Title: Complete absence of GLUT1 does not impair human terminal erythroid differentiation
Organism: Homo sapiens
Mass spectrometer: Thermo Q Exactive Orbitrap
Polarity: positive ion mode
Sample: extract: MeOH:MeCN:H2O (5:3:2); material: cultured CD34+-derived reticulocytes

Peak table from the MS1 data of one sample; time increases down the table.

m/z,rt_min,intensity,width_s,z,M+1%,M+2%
176.0917,0.56,1.8e5,3,-,-,-
214.1399,0.56,1.5e5,2,-,-,-
78.0816,0.56,1.5e5,3,-,-,-
188.1155,0.56,1.4e5,3,2,18,-
90.5076,0.56,1.2e5,4,-,-,-
385.1776,0.56,1.2e5,2,-,-,-
89.1080,0.56,1.1e5,3,-,-,-
183.1490,0.56,6.7e4,3,-,-,-
127.0964,0.56,6.2e4,2,-,-,-
129.5762,0.56,5.8e4,2,-,-,-
115.1233,0.56,5.4e4,3,-,-,-
178.6182,0.56,4.5e4,2,-,-,-
171.1003,0.56,4.2e4,3,-,-,-
80.0351,0.56,4.1e4,2,-,-,-
179.9811,0.56,4.0e4,1,-,-,-
200.7661,0.56,3.8e4,2,-,-,-
155.1543,0.56,3.7e4,3,-,-,-
308.1544,0.56,3.6e4,2,-,-,-
99.6024,0.56,3.5e4,2,-,-,-
320.3018,0.56,3.5e4,3,-,-,-
100.5921,0.56,2.8e4,2,-,-,-
213.8026,0.56,2.6e4,2,-,-,-
227.2226,0.56,2.6e4,2,-,-,-
149.5973,0.56,2.8e5,2,-,-,-
123.0792,0.56,2.6e5,2,-,-,-
94.5461,0.56,2.3e5,2,-,-,-
70.0660,0.56,2.1e5,4,-,-,-
94.5473,0.56,2.1e5,2,-,-,-
218.9835,0.56,2.1e5,1,-,-,-
68.9830,0.56,1.8e5,2,-,-,-
124.0413,0.56,1.8e5,1,-,-,-
141.0064,0.56,1.6e5,2,-,-,-
86.9934,0.56,1.6e5,2,-,-,-
182.9622,0.56,1.5e5,2,-,-,-
229.0987,0.56,1.5e5,2,3,32,-
101.0256,0.56,1.5e5,2,-,-,-
71.5316,0.56,1.4e5,1,-,-,-
265.0152,0.56,1.4e5,1,-,-,-
343.1443,0.56,1.4e5,2,2,41,-
86.0971,0.56,1.4e5,3,-,-,-
